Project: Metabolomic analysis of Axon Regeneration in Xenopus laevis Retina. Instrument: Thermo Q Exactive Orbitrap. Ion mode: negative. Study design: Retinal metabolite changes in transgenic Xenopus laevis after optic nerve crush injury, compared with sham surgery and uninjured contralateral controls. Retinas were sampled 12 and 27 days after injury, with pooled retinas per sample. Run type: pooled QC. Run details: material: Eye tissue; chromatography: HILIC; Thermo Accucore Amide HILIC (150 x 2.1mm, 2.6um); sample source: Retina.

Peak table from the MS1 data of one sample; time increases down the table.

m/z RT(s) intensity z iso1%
107.9928 134 7.6e4 - -
197.8895 134 2.3e4 - -
212.8845 134 1.4e4 - -
192.9285 134 1.1e4 - -
126.8800 134 8.2e3 - -
229.7910 134 7.1e3 - -
87.7228 135 4.6e3 - -
182.8100 136 8.4e4 - -
123.9011 136 6.9e4 - -
157.8704 136 6.4e4 - -
186.0015 136 6.3e4 - -
236.0870 136 4.9e4 1 6
233.8084 136 4.7e4 - -
386.0750 136 4.1e4 - -
305.9635 136 3.5e4 - -
142.8958 136 3.2e4 - -
244.8069 136 3.1e4 - -
78.9176 136 2.7e4 - -
124.9234 136 2.5e4 - -
80.9156 136 2.5e4 - -
224.8267 136 2.5e4 - -
84.9500 136 2.3e4 - -
300.0970 136 2.3e4 1 17
307.9611 136 2.2e4 - -
135.0038 136 1.9e4 - -
315.6940 136 1.9e4 - -
105.9593 136 1.8e4 - -
118.0136 136 1.8e4 - -
309.7000 136 1.6e4 - -
277.1309 136 1.5e4 - -
144.8940 136 1.4e4 - -
351.9111 136 1.3e4 - -
102.9557 136 1.2e4 - -
309.9586 136 1.0e4 - -
98.9057 136 1.0e4 - -
258.9848 136 9.5e3 - -
144.8927 136 8.9e3 - -
349.9131 136 8.6e3 - -
248.8873 136 8.2e3 - -
167.8508 136 6.8e3 - -
